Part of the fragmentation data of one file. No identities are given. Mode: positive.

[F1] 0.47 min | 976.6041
441.2708:100.0%
485.2979:44.5%
415.2557:43.8%
916.5757:39.8%
573.3461:39.2%
943.5752:38.8%
678.4303:35.3%
898.5729:33.4%
590.3776:32.6%
634.4057:30.6%
459.2866:29.9%
679.4109:29.3%
458.2974:28.7%
847.9188:28.3%
503.3142:28.0%
749.4630:25.1%
502.3224:22.5%
414.2684:20.1%

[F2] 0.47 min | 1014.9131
811.5010:100.0%
485.2986:92.9%
503.3133:89.2%
415.2538:86.3%
547.3409:79.1%
986.6172:71.6%
618.3749:55.4%
573.3640:54.7%
432.7582:53.3%

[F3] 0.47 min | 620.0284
415.2568:100.0%
459.2818:45.1%
591.3644:44.7%
503.3116:32.5%
547.3400:27.9%
502.3257:23.8%
405.7572:23.5%
520.3371:23.3%
443.7401:20.4%
553.4313:19.9%
435.7629:18.7%

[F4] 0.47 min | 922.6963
868.9197:100.0%
511.6475:97.3%
599.2747:86.0%

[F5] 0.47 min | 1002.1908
414.2693:100.0%
441.2706:93.6%
942.5773:92.0%
943.1027:89.3%
782.4872:80.7%
459.2918:75.1%
547.3389:69.2%
458.3012:66.3%
485.2989:63.1%
744.4716:57.2%
503.3092:56.0%
679.4117:55.6%
598.0380:53.8%
479.9247:53.6%

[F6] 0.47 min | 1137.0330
441.2703:100.0%
485.2977:57.7%
1075.6387:53.9%
1024.6770:47.7%
529.3239:47.7%
942.5826:46.2%
458.2953:43.1%
442.2751:41.5%
652.4089:40.8%
898.5668:39.4%
1125.3573:38.8%
459.2912:38.7%
1030.6342:37.8%
1092.6527:36.2%
1119.6964:35.8%
854.5426:35.4%
590.3826:33.9%
892.2905:33.6%

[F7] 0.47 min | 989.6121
441.2710:100.0%
485.2957:97.2%
415.2548:73.1%
705.4302:67.7%
634.4081:43.2%
458.2984:41.2%
459.2824:39.7%
766.4713:37.6%
943.5981:34.6%
987.5981:34.1%
503.3143:34.0%
960.5997:33.4%
414.2694:31.9%
810.5154:31.1%
723.4415:29.5%
652.4126:28.4%
855.5318:27.7%
811.4934:27.6%

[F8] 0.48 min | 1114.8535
1074.6752:100.0%
441.2705:58.8%
458.2982:53.7%
1092.6737:51.5%
529.3229:49.4%
986.6115:47.5%
573.3493:45.5%
415.2549:44.0%
942.5884:43.5%
722.4575:42.6%
898.5614:41.9%
591.3633:41.7%
485.3001:41.4%
1030.6351:40.9%
459.2858:40.8%
634.4061:40.2%
854.5364:39.4%
502.3202:37.8%

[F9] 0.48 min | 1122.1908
441.2713:100.0%
1004.6271:45.3%
1118.6888:45.1%
810.5115:38.5%
899.5500:37.2%
485.2946:35.8%
1075.6650:35.5%
1119.6776:35.3%
590.3802:34.4%
986.6171:33.2%
855.5411:32.1%
458.3022:32.0%
546.3497:31.5%
1030.6486:30.1%
705.4300:29.4%
749.4525:29.1%
573.3430:28.5%
903.4816:27.7%

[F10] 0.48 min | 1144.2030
485.2953:100.0%
441.2735:87.0%
415.2574:86.1%
590.3773:81.3%
634.4072:81.3%
678.4273:80.9%
1118.6956:78.0%
1137.6836:74.4%
546.3572:70.6%
916.5638:65.1%
466.6517:60.2%
722.4546:59.4%
480.4697:58.2%
767.4669:57.1%

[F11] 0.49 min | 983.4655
441.2698:100.0%
529.3208:96.9%
591.3665:93.8%
503.3113:86.7%
942.5952:80.4%
458.2962:78.5%
696.4457:76.4%
900.5585:76.1%
854.5421:72.5%
766.4801:72.0%
590.3771:71.9%
547.3364:69.1%
793.4826:66.6%
722.4578:65.4%
679.4206:64.0%
485.2963:63.6%
415.2627:63.2%
749.4590:61.7%

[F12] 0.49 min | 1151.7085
441.2695:100.0%
414.2681:98.0%
942.5858:92.8%
766.4843:88.0%
943.5682:81.2%
797.0045:78.7%
698.4403:75.4%
1119.2366:75.2%
825.6627:74.4%
972.0422:72.5%
740.4794:67.2%
567.0999:66.7%

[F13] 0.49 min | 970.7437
855.5387:100.0%
943.5668:92.2%
459.2838:91.6%
547.3381:83.3%
942.5856:82.9%
414.2711:81.5%
441.2704:77.3%
529.3244:75.3%
678.4294:73.4%
898.5643:73.0%
415.2583:66.8%
635.3923:63.1%
723.4341:62.3%
766.4813:61.3%
573.3530:55.3%
592.0879:54.9%
502.3280:54.7%
811.5017:51.9%

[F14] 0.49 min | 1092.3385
441.2701:100.0%
854.5367:93.2%
943.5791:82.9%
942.5859:43.9%
485.2970:42.1%
458.2967:38.3%
723.4432:37.3%
529.3185:37.2%
1052.1405:36.4%
1074.6536:35.8%
502.3216:34.9%
916.5723:33.5%
1049.6508:31.4%
828.4980:28.1%
899.5599:27.8%
678.4359:27.7%
958.5893:27.1%
810.5150:26.8%

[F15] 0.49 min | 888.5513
784.4885:100.0%
872.5422:85.4%
767.4678:54.5%
723.4508:49.5%
678.4290:47.7%
441.2691:45.2%
503.3100:43.9%
740.4631:43.5%
459.2802:41.4%
811.4964:40.9%
547.3375:40.5%
502.3227:36.9%
529.3251:36.8%
591.3612:34.1%
606.3732:31.2%
826.5218:30.5%
485.3008:30.4%
415.2583:29.8%

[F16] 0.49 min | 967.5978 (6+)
397.2448:100.0%
4142.2827:30.6%
4249.9814:30.6%
4093.8298:30.1%
3449.2336:27.8%
1462.4274:27.3%
1516.6473:26.6%
414.2714:26.3%
2194.2969:26.2%
1119.6746:26.1%
3223.3604:25.9%
722.4612:25.4%
502.3238:25.0%
441.2708:23.0%
1048.6526:22.4%
1887.0710:22.2%
415.2518:21.4%
503.3093:19.9%

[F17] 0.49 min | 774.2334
441.2725:100.0%
503.3105:52.3%
740.4612:50.2%
547.3327:47.8%
485.2993:42.7%
415.2565:33.8%
679.4113:30.8%
564.3683:27.9%
743.1441:27.7%
428.6733:23.7%

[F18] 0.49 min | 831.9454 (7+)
441.2721:100.0%
5811.5337:93.8%
503.3131:68.3%
634.4124:61.1%
914.3225:60.4%
1092.6600:58.2%
459.2789:58.2%
415.2562:56.9%
766.4882:52.1%
855.5296:50.2%
899.5578:49.7%
502.3263:49.5%
633.0281:47.4%
545.6956:45.0%
631.6956:43.2%

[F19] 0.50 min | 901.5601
441.2701:100.0%
459.2819:92.8%
591.3625:92.0%
485.2927:78.0%
415.2556:49.8%
547.3355:46.6%
767.4739:44.4%
723.4462:43.2%
828.5193:42.6%
872.5489:42.4%
503.3097:42.0%
811.4974:41.9%
564.3616:41.1%
782.4821:40.6%
730.4569:39.8%
855.5284:39.5%
899.5496:37.6%
573.3513:37.3%

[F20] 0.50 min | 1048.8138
441.2699:100.0%
546.3518:98.5%
458.2960:93.9%
942.5879:86.1%
987.6005:85.2%
767.4706:79.1%
634.4108:77.8%
485.2954:75.9%
573.3491:75.8%
1031.6316:74.9%
723.4420:70.1%
547.3400:67.0%
1030.6309:65.8%
617.3771:65.0%
722.4520:64.2%
898.5572:64.1%
415.2580:63.2%
459.2834:61.5%

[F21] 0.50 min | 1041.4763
414.2722:100.0%
942.5847:93.5%
854.5391:84.0%
1031.6326:78.4%
485.2979:78.1%
591.3669:77.8%
458.2962:76.9%
943.5908:76.4%
573.3530:73.8%
441.2714:72.4%
960.5950:71.0%
722.4566:71.0%
899.5533:69.8%
767.4712:66.6%
1030.6454:64.3%
1005.6092:64.1%
503.3113:60.8%
679.4291:60.5%

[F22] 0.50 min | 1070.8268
441.2700:100.0%
1004.6283:47.3%
899.5667:45.5%
617.3760:43.4%
942.5868:42.9%
485.2976:41.3%
546.3459:41.3%
740.4691:39.4%
986.6079:38.4%
529.3242:38.3%
414.2718:36.7%
503.3118:36.0%
810.5098:34.4%
1031.6354:33.7%
1070.8264:32.9%
767.4678:32.7%
828.5192:30.3%
547.3356:29.2%

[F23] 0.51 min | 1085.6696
441.2705:100.0%
529.3228:55.7%
766.4863:42.8%
485.2970:41.5%
987.6118:40.6%
811.5048:39.5%
872.5471:39.2%
898.5467:37.9%
1049.6665:37.6%
942.5892:36.1%
459.2891:35.2%
678.4332:34.4%
503.3052:33.0%
696.4517:31.5%
591.3637:31.3%
793.4803:31.0%
573.3507:30.2%
810.5106:29.8%

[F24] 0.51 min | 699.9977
415.2582:100.0%
503.3130:97.1%
547.3396:79.5%
591.3603:79.5%
634.4257:75.4%
459.2853:71.1%
664.0720:65.1%
485.2892:64.0%
480.3026:57.6%
438.3442:56.8%

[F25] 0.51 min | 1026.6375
441.2726:100.0%
485.2964:57.2%
943.5775:54.2%
573.3563:52.1%
899.5554:51.0%
415.2579:49.4%
547.3373:48.1%
414.2728:47.6%
529.3252:40.6%
960.5865:38.3%
898.5643:36.8%
828.5203:36.2%
590.3691:36.1%
767.4615:36.1%
1004.6207:35.7%
987.6166:31.4%
749.4472:31.0%
502.3276:30.9%

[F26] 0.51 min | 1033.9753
441.2700:100.0%
459.2826:38.2%
485.2937:36.0%
942.5862:35.5%
986.6271:32.5%
987.6110:32.2%
547.3395:32.1%
740.4693:30.3%
1030.6276:29.4%
502.3242:29.4%
943.5731:26.7%
678.4327:26.2%
1004.6078:25.6%
854.5492:24.7%
458.2949:24.1%
635.3903:23.6%
722.4517:23.1%

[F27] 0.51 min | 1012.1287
415.2560:100.0%
441.2707:83.3%
485.2950:81.9%
828.5194:71.0%
898.5613:70.0%
987.6207:66.9%
502.3259:64.0%
679.4124:60.8%
854.5361:60.0%
573.3536:57.0%
575.5336:55.8%
457.7851:52.5%
458.2971:43.4%
445.6701:42.9%

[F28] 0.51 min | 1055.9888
1048.6561:100.0%
943.5842:86.5%
485.2985:84.3%
415.2578:73.2%
441.2713:66.6%
899.5566:66.0%
678.4283:65.4%
458.2968:57.4%
898.5627:56.9%
766.4825:56.9%
679.4228:56.7%
466.6449:53.8%
872.5286:52.7%
502.3250:51.0%
558.9459:50.8%
590.3714:48.8%
414.2734:46.8%
483.2790:45.8%

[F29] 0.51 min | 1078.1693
441.2752:100.0%
986.6082:60.1%
459.2835:58.8%
415.2598:48.6%
546.3519:46.8%
855.5219:46.4%
960.5939:42.2%
987.6216:41.5%
1030.6460:41.2%
503.3137:40.9%
458.2998:38.8%
692.4489:38.7%
591.3688:36.6%
442.2745:36.5%
529.3222:35.8%
485.2949:35.4%
829.2753:35.0%
697.4518:34.6%

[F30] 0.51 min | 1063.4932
784.4938:100.0%
441.2732:95.7%
916.5692:82.3%
529.3223:79.6%
634.3986:77.8%
854.5338:76.1%
986.6124:75.4%
1031.6307:74.2%
811.4903:72.3%
458.2972:70.3%
547.3388:67.1%
803.3659:65.3%
485.2970:64.3%
696.4380:62.5%
753.5823:61.8%
642.1120:60.6%
502.3255:59.0%
479.9799:57.7%

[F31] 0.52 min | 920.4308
415.2568:100.0%
503.3065:47.8%
414.2697:44.4%
722.4512:43.5%
441.2683:37.4%
856.5193:34.5%
652.4130:34.3%
459.2798:32.6%
828.5074:32.6%
682.9380:32.1%
590.3651:31.9%
608.3871:31.2%
432.2836:24.7%

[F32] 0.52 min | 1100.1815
986.6149:100.0%
441.2731:93.8%
942.5803:74.4%
529.3273:74.1%
898.5612:69.7%
562.9500:62.5%
554.8168:60.9%

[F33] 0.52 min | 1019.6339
458.2941:100.0%
415.2596:95.6%
441.2696:95.3%
459.2803:92.1%
485.2961:92.0%
678.4319:89.8%
485.5514:81.4%
829.6849:79.8%
573.3516:78.9%
546.3431:77.9%

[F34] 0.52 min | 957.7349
529.3239:100.0%
441.2695:82.7%
485.2978:78.2%
872.5645:74.9%
415.2570:67.2%
860.1208:66.3%
899.5659:63.6%
469.0802:59.2%
592.5724:59.1%
503.3065:57.4%

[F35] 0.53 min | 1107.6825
723.4361:100.0%
1004.6064:99.4%
1074.6709:96.5%
766.4878:95.7%
571.3342:85.1%
506.9402:76.8%
529.0889:71.2%

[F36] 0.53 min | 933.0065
459.2841:100.0%
679.4056:67.7%
441.2734:64.5%
505.1199:64.4%
466.8050:60.1%
480.8021:59.0%
696.4329:59.0%
575.3876:57.4%
643.8992:57.2%

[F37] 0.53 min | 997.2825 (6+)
441.2726:100.0%
1180.7377:78.0%
3769.7117:75.0%
1163.7091:74.4%
1239.7363:69.0%
2421.7546:66.0%
2305.2693:63.8%
1083.6218:61.6%
1204.3336:61.5%
1334.5258:60.3%
767.4706:59.2%
426.8484:56.8%
942.5743:53.3%
791.4715:51.4%
617.3740:49.8%

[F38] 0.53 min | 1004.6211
441.2696:100.0%
485.2962:98.6%
942.5870:96.5%
960.5954:89.9%
414.2710:81.1%
849.2179:75.4%
528.8461:68.7%
442.1206:65.4%
466.2828:62.4%
457.0242:57.1%

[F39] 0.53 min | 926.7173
459.2869:100.0%
541.9594:77.8%

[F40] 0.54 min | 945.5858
866.2134:100.0%
416.1464:87.7%
443.2798:80.6%
660.1658:77.4%

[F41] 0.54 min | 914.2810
679.4344:100.0%
615.4736:93.2%
642.5692:87.2%
577.9506:84.7%
548.3423:80.2%

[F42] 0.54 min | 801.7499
631.0115:100.0%
424.8430:83.6%
563.1048:77.6%

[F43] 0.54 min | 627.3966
488.0307:100.0%
441.2682:79.9%

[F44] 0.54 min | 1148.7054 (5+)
3313.9568:100.0%
4133.3857:80.9%
3609.1313:74.7%
4641.0908:73.8%
3662.8796:71.6%
2964.9524:64.6%
969.7598:53.5%
539.6094:47.3%

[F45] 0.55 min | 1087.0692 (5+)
3446.4023:100.0%
1465.9147:85.8%
1564.7596:84.0%
935.4728:83.4%
448.4924:63.1%
435.4271:62.6%

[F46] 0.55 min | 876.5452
779.2110:100.0%
836.4297:93.6%
541.7625:89.1%
516.3769:85.6%
596.2517:79.3%
717.8685:79.1%

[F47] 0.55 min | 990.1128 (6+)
4345.3984:100.0%
1591.4425:90.3%
1579.6501:74.9%
1138.8772:67.5%
888.9889:65.2%

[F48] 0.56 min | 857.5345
4390.7837:100.0%
1769.0151:95.8%
2339.0393:78.4%
865.8771:77.6%
937.6270:68.8%
864.0610:67.3%

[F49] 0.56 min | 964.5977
751.6530:100.0%
689.9725:96.0%
634.1119:86.3%
535.3931:79.3%
409.5508:76.6%

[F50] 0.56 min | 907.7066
3347.1067:100.0%
1233.4059:96.7%
2773.3884:93.8%
1458.1294:86.4%
1003.9598:73.9%

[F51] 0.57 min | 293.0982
177.0246:100.0%
241.2002:4.9%
240.2648:4.8%

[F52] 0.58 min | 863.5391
648.8128:100.0%
556.4923:88.6%
419.7349:83.5%

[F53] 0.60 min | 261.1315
261.1312:100.0%
135.0029:10.6%
202.8858:1.9%
134.0193:1.3%
124.9229:1.3%
192.9988:1.2%
150.0142:1.0%
220.0198:0.8%
135.9772:0.7%

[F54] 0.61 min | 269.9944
134.0190:100.0%

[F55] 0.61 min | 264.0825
264.0820:100.0%
134.0189:21.8%
246.0714:21.5%
216.0611:7.3%
206.0556:2.4%
190.0087:2.3%
135.9775:1.3%
162.0136:1.1%
164.9305:0.6%
228.0372:0.6%
112.8956:0.6%

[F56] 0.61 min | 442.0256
374.0373:100.0%
396.0192:2.5%

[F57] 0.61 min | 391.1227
254.8995:100.0%
280.0919:38.1%
186.9123:20.9%
322.8877:10.2%
221.0185:9.4%
104.1074:6.6%
120.0033:6.4%
149.0229:5.4%
308.0403:2.1%

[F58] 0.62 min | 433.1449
280.0918:100.0%
375.0406:41.2%
229.9803:29.1%
374.0372:27.6%
228.9557:22.4%
158.9643:14.5%
297.9688:13.6%
297.0286:11.7%
104.1071:11.5%
318.8045:11.5%
260.8456:11.3%
228.0381:11.0%
328.8542:10.8%
221.0191:9.8%
226.9512:9.3%
112.8955:9.3%
198.9745:7.2%
214.0066:7.2%

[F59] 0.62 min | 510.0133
374.0373:100.0%
396.0196:17.3%
112.8957:2.3%
390.0116:2.2%

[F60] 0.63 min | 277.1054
277.1052:100.0%
164.9300:6.2%
218.8601:5.7%
124.9228:5.2%
122.9247:3.6%
150.9769:3.6%
202.8859:3.3%
219.0833:3.3%
208.9731:1.4%
192.9998:0.9%
80.9480:0.9%
140.0685:0.9%
220.8968:0.8%
96.9217:0.8%
221.9435:0.8%
103.0679:0.7%
125.1114:0.6%
63.8943:0.6%

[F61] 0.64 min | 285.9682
149.9930:100.0%
228.0374:40.4%
150.0131:30.5%
168.9638:27.5%
226.9238:10.6%
160.0347:7.7%
134.0189:2.3%

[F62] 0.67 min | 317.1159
196.8781:100.0%
180.9044:91.5%
228.0371:61.0%
202.8865:35.8%
168.9641:13.4%
270.8754:9.8%
274.8040:9.5%
54.0033:6.6%

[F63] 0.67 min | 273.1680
273.1677:100.0%
156.0424:3.5%
200.9327:1.0%
79.0219:0.7%

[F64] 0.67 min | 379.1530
379.1518:100.0%
106.9509:29.9%
215.8123:8.8%
368.9599:8.0%

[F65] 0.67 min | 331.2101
331.2089:100.0%
219.0833:4.6%
98.9842:3.5%
262.8417:3.3%
256.3244:2.0%
246.2834:1.9%
202.0352:1.9%
98.9693:1.9%
219.8643:1.8%
52.9005:1.5%

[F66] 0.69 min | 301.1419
301.1396:100.0%
180.9041:37.3%
164.9301:3.2%
282.8517:2.7%
259.8464:2.2%
254.9025:2.2%
274.2462:2.1%
86.9571:1.8%
55.0495:1.7%

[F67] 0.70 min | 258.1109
104.1071:100.0%
258.1109:45.0%
184.0733:4.5%
124.9998:3.6%
86.0964:2.0%

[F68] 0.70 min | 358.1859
184.0735:100.0%
175.1192:7.0%

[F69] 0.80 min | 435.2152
435.2139:100.0%
207.7154:3.6%
67.5782:2.5%
65.2320:2.4%
71.4733:2.4%
139.3548:2.4%

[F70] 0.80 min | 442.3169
285.1340:100.0%
267.1216:30.9%
442.3159:20.7%
341.1967:18.8%
323.1860:17.5%
212.8815:13.7%
412.1972:13.5%
318.7813:13.4%
362.8254:13.0%
87.8990:12.8%
118.8550:12.6%
133.8641:11.8%
53.9369:11.0%

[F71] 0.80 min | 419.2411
419.2410:100.0%
392.4001:0.9%
402.9504:0.8%
261.2904:0.8%

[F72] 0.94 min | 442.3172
91.3670:100.0%
100.1643:49.2%
158.7217:43.9%
256.6546:41.7%
113.6454:39.5%
75.0793:39.3%
348.0603:39.2%
230.4436:39.0%
161.4172:38.8%
71.8750:37.6%
51.2402:31.5%
53.2802:29.9%
54.0059:29.5%

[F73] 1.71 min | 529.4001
184.0733:100.0%
529.3976:3.5%

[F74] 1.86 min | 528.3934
184.0734:100.0%
104.1071:79.8%
528.3940:34.5%
510.3795:10.9%
411.0459:3.1%
86.0965:3.0%
204.7725:2.4%
320.7553:2.3%

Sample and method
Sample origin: Homo sapiens
Mass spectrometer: Thermo Q Exactive Orbitrap
Study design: Lipidomics of prostate cancer 22Rv1 cells comparing control with two CRISPR knockouts of THEM6, a gene linked to treatment resistance and lipid homeostasis. Each cell line was extracted in three biological replicates with three technical injections each.
This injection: genotype: wild type control; strain: 22Rv1; extract: butanol-methanol 1:1; material: prostate cancer cells; condition: 22rv1_CTL
Data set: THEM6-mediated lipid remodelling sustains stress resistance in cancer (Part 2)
